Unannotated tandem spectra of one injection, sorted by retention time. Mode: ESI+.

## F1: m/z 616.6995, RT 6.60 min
mz | Height
133.085 | 6
291.938 | 6
307.264 | 13
318.242 | 11
331.951 | 6
393.970 | 23
413.977 | 14
415.969 | 7
455.990 | 19
475.994 | 18
477.990 | 24
540.008 | 85
558.015 | 28
616.698 | 100

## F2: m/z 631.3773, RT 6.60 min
mz | Height
158.967 | 5
307.266 | 26
371.158 | 5
581.323 | 5
587.348 | 12
627.880 | 11
628.389 | 7
629.696 | 7
631.372 | 100

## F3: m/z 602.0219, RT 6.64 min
mz | Height
89.061 | 35
133.087 | 60
213.185 | 100
330.915 | 47
598.692 | 30
602.020 | 76

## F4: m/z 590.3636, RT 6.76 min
mz | Height
133.086 | 1
177.116 | 1
263.233 | 1
307.265 | 6
308.269 | 2
524.325 | 1
533.311 | 1
587.352 | 1
587.860 | 1
590.364 | 100

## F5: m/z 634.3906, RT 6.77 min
mz | Height
89.044 | 1
128.956 | 2
226.953 | 2
307.267 | 5
308.265 | 2
355.214 | 2
414.205 | 2
568.349 | 8
568.860 | 3
634.389 | 100

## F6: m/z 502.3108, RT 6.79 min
mz | Height
81.071 | 4
128.955 | 5
133.086 | 7
245.227 | 4
307.265 | 12
308.268 | 3
499.299 | 4
502.310 | 100

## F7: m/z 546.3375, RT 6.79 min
mz | Height
89.060 | 2
133.085 | 5
307.261 | 8
546.338 | 100

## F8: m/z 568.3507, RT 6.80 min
mz | Height
89.059 | 2
90.978 | 2
158.965 | 3
226.949 | 3
307.263 | 8
308.266 | 2
566.333 | 2
568.351 | 100

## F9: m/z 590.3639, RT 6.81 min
mz | Height
89.061 | 1
133.087 | 2
135.116 | 1
137.132 | 1
262.924 | 1
307.265 | 5
308.265 | 1
586.400 | 1
587.312 | 1
587.405 | 13
588.407 | 3
588.844 | 1
590.364 | 100

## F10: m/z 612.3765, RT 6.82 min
mz | Height
89.062 | 2
135.002 | 1
177.112 | 1
200.950 | 2
216.920 | 1
307.262 | 7
371.160 | 1
546.328 | 1
546.843 | 1
609.342 | 8
610.336 | 3
610.361 | 3
612.376 | 100

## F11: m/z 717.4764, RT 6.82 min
mz | Height
158.966 | 2
717.477 | 100

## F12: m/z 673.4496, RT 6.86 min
mz | Height
227.201 | 7
228.204 | 2
278.909 | 1
307.256 | 2
673.449 | 100

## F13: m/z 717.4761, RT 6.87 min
mz | Height
226.949 | 1
717.475 | 100

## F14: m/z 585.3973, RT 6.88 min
mz | Height
89.060 | 6
133.087 | 10
140.066 | 6
177.110 | 6
227.200 | 100
228.204 | 26
558.017 | 15

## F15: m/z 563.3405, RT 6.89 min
mz | Height
89.061 | 1
133.086 | 1
227.199 | 11
228.204 | 3
563.339 | 100

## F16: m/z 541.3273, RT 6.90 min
mz | Height
89.060 | 1
133.086 | 1
227.200 | 14
228.204 | 3
541.327 | 100

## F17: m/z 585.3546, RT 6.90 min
mz | Height
133.085 | 2
227.199 | 11
228.203 | 3
485.261 | 1
505.799 | 1
519.312 | 10
519.818 | 4
520.325 | 1
558.023 | 1
582.344 | 1
585.355 | 100

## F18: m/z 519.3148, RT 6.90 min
mz | Height
89.059 | 1
133.086 | 1
227.200 | 15
228.203 | 2
333.188 | 1
516.305 | 1
519.314 | 100

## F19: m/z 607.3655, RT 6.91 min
mz | Height
200.954 | 10
216.919 | 4
227.202 | 11
475.287 | 5
497.302 | 11
497.803 | 5
505.280 | 5
541.328 | 28
541.824 | 13
542.329 | 4
605.347 | 4
607.366 | 100

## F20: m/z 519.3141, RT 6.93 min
mz | Height
227.200 | 15
228.203 | 4
277.092 | 1
409.250 | 1
409.744 | 1
419.223 | 1
453.276 | 5
516.304 | 2
517.368 | 2
519.315 | 100

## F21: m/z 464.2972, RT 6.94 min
mz | Height
89.061 | 2
133.086 | 2
227.200 | 100
228.204 | 18
333.188 | 4
377.219 | 3
431.262 | 6
431.762 | 2

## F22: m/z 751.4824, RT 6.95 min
mz | Height
751.482 | 100
751.848 | 1

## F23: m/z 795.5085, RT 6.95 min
mz | Height
227.200 | 1
663.431 | 1
795.508 | 100

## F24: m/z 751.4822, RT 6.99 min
mz | Height
619.403 | 2
751.481 | 100

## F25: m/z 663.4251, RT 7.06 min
mz | Height
200.952 | 5
262.922 | 6
661.456 | 3
663.429 | 100

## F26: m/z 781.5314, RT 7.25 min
mz | Height
90.975 | 1
158.962 | 1
304.912 | 1
310.924 | 1
781.528 | 100

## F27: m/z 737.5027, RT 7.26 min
mz | Height
98.355 | 1
200.951 | 2
226.949 | 1
737.503 | 100

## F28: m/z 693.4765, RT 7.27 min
mz | Height
216.922 | 2
226.952 | 2
288.924 | 1
437.187 | 2
693.476 | 100

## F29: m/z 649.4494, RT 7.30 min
mz | Height
158.967 | 5
649.449 | 100

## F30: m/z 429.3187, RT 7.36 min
mz | Height
90.976 | 13
132.985 | 5
158.965 | 16
226.951 | 10
311.296 | 100
312.296 | 26
313.298 | 5
429.317 | 76

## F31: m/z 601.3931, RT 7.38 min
mz | Height
128.954 | 3
140.069 | 4
200.952 | 7
262.929 | 3
599.376 | 4
601.392 | 100

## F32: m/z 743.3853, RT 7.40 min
mz | Height
52.873 | 3
200.953 | 7
336.928 | 3
743.387 | 100

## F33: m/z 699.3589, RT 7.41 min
mz | Height
90.975 | 3
158.965 | 2
226.954 | 4
697.433 | 2
699.360 | 100

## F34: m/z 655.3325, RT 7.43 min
mz | Height
190.924 | 1
226.953 | 1
651.906 | 2
653.429 | 1
655.333 | 100

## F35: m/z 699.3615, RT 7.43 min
mz | Height
226.950 | 9
288.922 | 5
699.359 | 100

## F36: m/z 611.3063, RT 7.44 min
mz | Height
90.976 | 1
200.952 | 4
227.207 | 1
336.923 | 1
609.340 | 13
611.306 | 100

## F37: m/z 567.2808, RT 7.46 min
mz | Height
90.978 | 1
158.963 | 1
226.949 | 1
567.281 | 100

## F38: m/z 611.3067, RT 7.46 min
mz | Height
64.978 | 3
158.962 | 2
200.953 | 7
226.957 | 3
609.339 | 19
611.308 | 100

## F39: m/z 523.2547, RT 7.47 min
mz | Height
128.956 | 1
200.954 | 1
523.256 | 100

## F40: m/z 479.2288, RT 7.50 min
mz | Height
479.229 | 100

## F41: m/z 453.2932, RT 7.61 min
mz | Height
453.289 | 100

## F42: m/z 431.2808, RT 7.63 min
mz | Height
90.976 | 25
158.964 | 24
311.297 | 17
429.308 | 14
431.281 | 100

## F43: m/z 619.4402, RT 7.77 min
mz | Height
289.945 | 2
331.955 | 4
351.961 | 2
393.971 | 5
413.976 | 4
415.973 | 4
455.988 | 5
457.987 | 1
475.994 | 7
477.989 | 12
540.007 | 35
541.009 | 3
558.015 | 10
619.439 | 100

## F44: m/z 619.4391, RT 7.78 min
mz | Height
289.944 | 4
331.953 | 7
351.958 | 5
393.971 | 14
413.978 | 8
415.973 | 8
455.990 | 9
457.986 | 4
475.996 | 11
477.988 | 22
540.007 | 63
541.009 | 4
558.016 | 19
619.439 | 100

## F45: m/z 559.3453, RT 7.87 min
mz | Height
90.976 | 7
158.963 | 5
216.922 | 6
226.966 | 5
559.346 | 100

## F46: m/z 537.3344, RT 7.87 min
mz | Height
200.950 | 17
282.280 | 4
535.331 | 5
537.334 | 100

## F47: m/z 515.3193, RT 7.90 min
mz | Height
128.954 | 6
283.267 | 7
513.499 | 6
515.318 | 100

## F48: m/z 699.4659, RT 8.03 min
mz | Height
158.965 | 3
200.952 | 2
226.952 | 10
644.013 | 2
699.467 | 100

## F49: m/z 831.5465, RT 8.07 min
mz | Height
90.976 | 3
158.964 | 2
200.955 | 3
216.922 | 4
218.920 | 3
226.950 | 11
294.939 | 2
352.906 | 3
420.889 | 2
553.255 | 3
831.543 | 100

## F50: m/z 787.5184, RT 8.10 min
mz | Height
90.978 | 7
140.064 | 7
158.965 | 8
174.955 | 7
200.949 | 5
226.951 | 6
310.930 | 10
378.916 | 8
787.519 | 100

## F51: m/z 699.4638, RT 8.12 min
mz | Height
90.977 | 2
158.962 | 3
226.953 | 7
232.916 | 1
362.923 | 2
699.466 | 100

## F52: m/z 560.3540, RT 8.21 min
mz | Height
128.955 | 5
226.953 | 5
560.354 | 100

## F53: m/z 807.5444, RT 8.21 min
mz | Height
158.961 | 4
200.954 | 6
226.950 | 5
264.928 | 2
336.928 | 2
805.509 | 3
807.545 | 100

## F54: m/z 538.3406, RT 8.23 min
mz | Height
64.969 | 5
128.953 | 11
200.953 | 36
218.925 | 7
311.298 | 6
538.339 | 100

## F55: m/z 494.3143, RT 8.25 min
mz | Height
158.963 | 14
226.955 | 5
309.277 | 5
494.313 | 100

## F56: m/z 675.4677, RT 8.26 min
mz | Height
158.964 | 4
200.953 | 15
216.923 | 2
226.955 | 3
336.926 | 4
675.468 | 100

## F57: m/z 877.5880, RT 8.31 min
mz | Height
128.957 | 2
200.950 | 5
226.950 | 5
430.920 | 2
708.435 | 2
877.587 | 100

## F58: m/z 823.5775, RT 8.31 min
mz | Height
158.963 | 3
200.955 | 4
226.951 | 8
309.281 | 5
823.580 | 100

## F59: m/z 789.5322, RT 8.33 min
mz | Height
184.072 | 1
200.952 | 2
226.949 | 1
310.285 | 1
310.933 | 1
378.916 | 1
789.534 | 100

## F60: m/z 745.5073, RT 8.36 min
mz | Height
133.085 | 1
158.961 | 1
200.951 | 4
216.926 | 1
226.950 | 2
336.925 | 1
437.195 | 1
472.899 | 1
745.507 | 100

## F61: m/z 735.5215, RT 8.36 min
mz | Height
140.069 | 1
158.963 | 1
200.951 | 2
216.923 | 1
226.947 | 1
309.279 | 2
326.893 | 1
735.522 | 100

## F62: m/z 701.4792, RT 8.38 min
mz | Height
90.976 | 2
128.954 | 1
158.966 | 2
200.952 | 2
226.952 | 8
310.279 | 1
362.927 | 1
699.453 | 1
701.482 | 100

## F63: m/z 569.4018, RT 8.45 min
mz | Height
90.976 | 6
158.963 | 11
226.953 | 10
283.264 | 3
311.297 | 3
567.305 | 3
569.403 | 100

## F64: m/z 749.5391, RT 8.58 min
mz | Height
90.977 | 6
158.964 | 7
200.949 | 8
216.922 | 26
226.955 | 16
294.941 | 5
336.926 | 7
478.836 | 6
749.540 | 100

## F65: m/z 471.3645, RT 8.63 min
mz | Height
64.977 | 7
90.979 | 5
200.951 | 15
471.367 | 100

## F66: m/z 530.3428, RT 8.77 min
mz | Height
64.982 | 4
90.977 | 7
158.964 | 7
200.952 | 18
527.385 | 4
528.278 | 4
530.344 | 100

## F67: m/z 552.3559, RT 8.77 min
mz | Height
158.963 | 20
184.889 | 12
216.921 | 14
300.799 | 9
550.630 | 100
552.355 | 63

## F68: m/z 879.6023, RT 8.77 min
mz | Height
158.966 | 8
174.953 | 3
200.952 | 9
216.923 | 4
226.951 | 11
336.931 | 9
404.926 | 3
879.605 | 100

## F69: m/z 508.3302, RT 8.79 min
mz | Height
508.329 | 100

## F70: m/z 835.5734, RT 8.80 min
mz | Height
64.976 | 3
90.977 | 3
158.962 | 7
200.953 | 6
216.919 | 3
226.952 | 23
294.941 | 3
300.906 | 2
336.931 | 4
362.929 | 7
430.921 | 3
833.561 | 3
835.578 | 100

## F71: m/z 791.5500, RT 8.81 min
mz | Height
158.964 | 3
200.949 | 3
216.923 | 1
226.952 | 4
252.877 | 1
789.543 | 3
791.550 | 100

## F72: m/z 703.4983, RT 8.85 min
mz | Height
90.980 | 1
158.964 | 7
200.953 | 2
226.950 | 9
294.862 | 2
362.852 | 1
362.927 | 2
699.969 | 2
700.470 | 3
703.496 | 100

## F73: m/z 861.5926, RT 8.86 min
mz | Height
158.963 | 3
200.953 | 3
226.952 | 9
320.870 | 3
362.933 | 2
388.853 | 3
524.831 | 2
861.594 | 100

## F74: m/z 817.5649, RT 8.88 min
mz | Height
158.965 | 4
200.951 | 2
216.925 | 3
226.952 | 3
352.897 | 2
430.910 | 1
734.858 | 1
817.567 | 100

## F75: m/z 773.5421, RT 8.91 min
mz | Height
158.963 | 8
200.949 | 8
226.952 | 24
294.863 | 6
312.825 | 4
329.241 | 6
362.933 | 5
368.889 | 5
634.147 | 4
773.540 | 100

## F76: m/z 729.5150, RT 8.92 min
mz | Height
200.952 | 3
320.863 | 3
329.241 | 2
388.853 | 2
456.836 | 2
664.443 | 2
685.436 | 2
686.454 | 2
729.514 | 100

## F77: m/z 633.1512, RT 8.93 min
mz | Height
90.977 | 5
128.955 | 4
158.964 | 14
226.861 | 4
226.951 | 23
294.863 | 9
633.153 | 100

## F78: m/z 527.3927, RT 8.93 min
mz | Height
90.977 | 2
184.891 | 10
200.949 | 5
252.874 | 4
320.866 | 4
524.861 | 4
525.359 | 3
527.393 | 100

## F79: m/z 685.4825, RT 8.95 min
mz | Height
216.923 | 8
218.920 | 4
226.950 | 21
353.292 | 5
685.490 | 100

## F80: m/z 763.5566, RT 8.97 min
mz | Height
90.978 | 4
158.966 | 7
200.954 | 7
216.922 | 11
218.913 | 4
226.951 | 22
352.901 | 6
763.555 | 100

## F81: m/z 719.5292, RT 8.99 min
mz | Height
82.943 | 2
90.977 | 2
158.963 | 5
174.952 | 3
184.892 | 2
200.951 | 3
226.952 | 3
242.844 | 1
252.877 | 3
310.928 | 3
320.870 | 4
378.914 | 5
446.900 | 1
719.529 | 100

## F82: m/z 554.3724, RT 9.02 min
mz | Height
80.947 | 10
90.978 | 7
128.958 | 7
158.964 | 18
216.922 | 13
226.950 | 17
551.634 | 34
552.357 | 20
552.861 | 12
554.373 | 100

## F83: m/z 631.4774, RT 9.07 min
mz | Height
158.963 | 4
184.888 | 3
226.952 | 9
294.865 | 4
352.917 | 2
362.855 | 3
631.477 | 100

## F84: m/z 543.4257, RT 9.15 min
mz | Height
64.977 | 2
90.977 | 1
158.964 | 3
184.889 | 5
200.951 | 26
202.955 | 2
226.877 | 1
226.954 | 2
252.878 | 2
256.265 | 3
257.273 | 3
294.865 | 1
311.292 | 1
543.423 | 100

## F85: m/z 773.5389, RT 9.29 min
mz | Height
158.964 | 13
200.953 | 19
216.920 | 5
226.951 | 59
294.861 | 5
336.931 | 4
342.884 | 3
362.850 | 4
362.926 | 8
430.841 | 5
430.917 | 7
436.785 | 3
504.870 | 4
773.538 | 100

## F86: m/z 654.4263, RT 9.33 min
mz | Height
158.963 | 6
174.953 | 3
184.893 | 3
200.952 | 7
216.923 | 3
226.954 | 9
242.847 | 3
310.845 | 3
654.426 | 100

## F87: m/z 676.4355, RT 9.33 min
mz | Height
158.963 | 16
200.952 | 100
201.954 | 7
226.952 | 16
336.929 | 42
673.437 | 5
676.430 | 8

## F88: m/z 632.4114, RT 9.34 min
mz | Height
158.963 | 8
184.885 | 1
200.949 | 2
226.878 | 3
226.952 | 20
227.202 | 2
242.849 | 2
294.868 | 7
294.934 | 1
362.851 | 1
632.412 | 100

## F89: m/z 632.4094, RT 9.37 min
mz | Height
90.976 | 17
158.964 | 38
190.925 | 5
200.954 | 12
226.876 | 9
226.952 | 83
227.954 | 6
294.865 | 19
362.854 | 15
430.839 | 6
632.411 | 100

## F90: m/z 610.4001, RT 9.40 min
mz | Height
90.975 | 3
158.964 | 6
184.890 | 2
200.952 | 72
216.927 | 2
218.918 | 3
226.949 | 9
252.873 | 3
268.939 | 2
336.926 | 9
404.922 | 2
607.329 | 6
608.330 | 4
610.396 | 100

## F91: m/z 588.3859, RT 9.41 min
mz | Height
158.964 | 2
184.889 | 1
200.950 | 1
226.951 | 1
227.200 | 2
252.875 | 2
320.868 | 1
586.043 | 1
588.385 | 100

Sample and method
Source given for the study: Marine Sediment
Acquired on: impact
Extract: 50% methanol
Material: marine reef sediment
Method: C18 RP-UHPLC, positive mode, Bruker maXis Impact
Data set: SEED Sediment Samples Dec 2018
